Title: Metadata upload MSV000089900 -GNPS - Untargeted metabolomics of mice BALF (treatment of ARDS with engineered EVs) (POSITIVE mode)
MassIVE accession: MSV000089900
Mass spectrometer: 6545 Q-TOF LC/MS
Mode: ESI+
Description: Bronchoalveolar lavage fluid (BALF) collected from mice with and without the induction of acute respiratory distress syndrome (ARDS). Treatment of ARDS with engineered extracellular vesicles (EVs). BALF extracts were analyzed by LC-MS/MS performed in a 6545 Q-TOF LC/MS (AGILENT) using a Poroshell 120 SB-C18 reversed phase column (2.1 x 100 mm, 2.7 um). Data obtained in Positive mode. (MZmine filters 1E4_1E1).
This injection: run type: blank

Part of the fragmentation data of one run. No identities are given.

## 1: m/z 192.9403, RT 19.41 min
dominant [20-100%]: 84.960; 104.992
intermediate [5-20%]: 56.941; 96.936; 97.936; 100.931; 113.074; 132.987; 156.960; 192.941

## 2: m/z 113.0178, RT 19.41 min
dominant [20-100%]: 84.959; 95.008; 113.019
intermediate [5-20%]: 56.942; 84.994; 87.946; 94.936; 103.948
minor [0-5%]: 68.981; 95.923

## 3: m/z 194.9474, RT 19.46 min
dominant [20-100%]: 130.966; 149.001; 194.948
intermediate [5-20%]: 84.960; 150.957; 162.945; 166.960; 176.969; 177.001; 177.031

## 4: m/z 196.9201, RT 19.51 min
dominant [20-100%]: 84.959; 134.919; 134.961; 146.958; 148.968; 150.948; 150.998; 178.907; 178.958
intermediate [5-20%]: 132.902

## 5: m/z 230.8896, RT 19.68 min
dominant [20-100%]: 84.959; 150.961; 156.889; 161.105; 166.958; 180.976; 182.934; 198.930; 212.945; 212.968

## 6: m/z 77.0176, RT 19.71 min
dominant [20-100%]: 67.974; 77.019
intermediate [5-20%]: 58.969; 59.009; 75.001
minor [0-5%]: 50.419; 57.430; 75.480

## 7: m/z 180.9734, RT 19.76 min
dominant [20-100%]: 84.960; 116.932
intermediate [5-20%]: 106.992; 116.974; 121.006; 134.941; 149.002; 150.962; 162.938
minor [0-5%]: 104.959

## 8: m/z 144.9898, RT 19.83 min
dominant [20-100%]: 84.960; 116.960; 126.989; 144.992
intermediate [5-20%]: 57.034; 85.028; 88.931; 98.973; 99.041; 135.928

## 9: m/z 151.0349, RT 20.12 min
dominant [20-100%]: 56.942; 84.959; 88.969; 88.999; 100.933; 103.013; 114.985; 118.921; 132.903; 133.025

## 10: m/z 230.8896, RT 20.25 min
dominant [20-100%]: 60.987; 84.960; 156.889; 180.945; 180.976; 182.933; 194.934; 198.939; 212.946; 213.001

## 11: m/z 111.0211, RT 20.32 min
dominant [20-100%]: 93.012; 111.023
minor [0-5%]: 69.983; 75.002; 78.998; 79.011; 92.949; 92.982; 93.060; 101.962

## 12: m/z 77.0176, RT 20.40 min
dominant [20-100%]: 58.969; 67.974; 67.983; 75.002; 77.019
intermediate [5-20%]: 59.007
minor [0-5%]: 59.030; 65.097; 68.003; 68.109

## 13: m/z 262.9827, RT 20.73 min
dominant [20-100%]: 144.941; 154.949; 208.919; 212.950; 216.948; 224.910; 226.922; 227.924; 230.958; 244.936

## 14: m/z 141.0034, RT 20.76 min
dominant [20-100%]: 64.997; 75.001; 76.997; 90.975; 92.993; 95.008; 97.084; 104.993; 108.977; 122.950

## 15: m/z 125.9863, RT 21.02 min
dominant [20-100%]: 84.959
intermediate [5-20%]: 56.964; 69.981; 87.955; 93.012; 108.031; 116.931
minor [0-5%]: 60.984; 89.987; 94.013

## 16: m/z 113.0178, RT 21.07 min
dominant [20-100%]: 84.959; 95.008; 113.019
intermediate [5-20%]: 68.981; 80.994; 84.998; 94.946; 94.974; 96.948
minor [0-5%]: 95.047

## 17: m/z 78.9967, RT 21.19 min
dominant [20-100%]: 60.985; 76.999; 78.997
intermediate [5-20%]: 69.989
minor [0-5%]: 59.006; 75.001; 77.039

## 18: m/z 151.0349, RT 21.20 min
dominant [20-100%]: 56.942; 68.982; 86.956; 88.968; 100.930; 103.014; 119.007; 133.025
intermediate [5-20%]: 84.960; 122.949

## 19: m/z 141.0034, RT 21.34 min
dominant [20-100%]: 60.938; 78.966; 90.975; 92.993; 95.007; 99.934; 104.995; 108.976; 109.024; 122.953

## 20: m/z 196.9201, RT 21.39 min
dominant [20-100%]: 132.901; 134.919; 146.958; 148.963; 150.913; 150.947; 152.047; 164.968; 178.912; 178.948

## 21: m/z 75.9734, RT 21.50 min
dominant [20-100%]: 56.962; 59.964; 66.985; 75.972
intermediate [5-20%]: 55.421

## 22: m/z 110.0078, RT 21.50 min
dominant [20-100%]: 66.017; 84.960; 93.014; 110.008
intermediate [5-20%]: 85.020; 88.952
minor [0-5%]: 66.031; 72.009; 93.062

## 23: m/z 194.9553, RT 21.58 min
dominant [20-100%]: 84.959; 194.953
intermediate [5-20%]: 130.967; 149.001; 162.989; 176.967; 176.999; 177.032
minor [0-5%]: 130.907; 144.992

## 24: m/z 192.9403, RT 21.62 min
dominant [20-100%]: 146.937; 174.967; 174.998; 192.940
intermediate [5-20%]: 102.944; 146.976; 148.958; 160.980; 183.929
minor [0-5%]: 174.947

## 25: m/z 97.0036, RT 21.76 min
dominant [20-100%]: 68.982
intermediate [5-20%]: 78.997; 97.004

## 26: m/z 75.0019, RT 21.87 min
dominant [20-100%]: 75.001
intermediate [5-20%]: 56.963

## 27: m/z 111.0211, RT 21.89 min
dominant [20-100%]: 93.012; 111.023
minor [0-5%]: 55.002; 60.987; 82.065; 83.008; 84.958; 86.994; 92.942; 92.951

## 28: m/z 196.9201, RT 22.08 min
dominant [20-100%]: 164.969; 178.916; 196.920
intermediate [5-20%]: 116.929; 132.903; 134.914; 150.948; 167.976; 182.927
minor [0-5%]: 90.975

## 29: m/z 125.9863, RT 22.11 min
dominant [20-100%]: 69.982; 84.960; 125.986
intermediate [5-20%]: 93.012; 108.031
minor [0-5%]: 70.047; 78.023; 95.947; 108.984; 108.994

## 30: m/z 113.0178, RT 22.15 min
dominant [20-100%]: 84.958; 95.008; 113.019
intermediate [5-20%]: 103.983
minor [0-5%]: 76.995; 86.002; 93.014; 95.057; 107.978
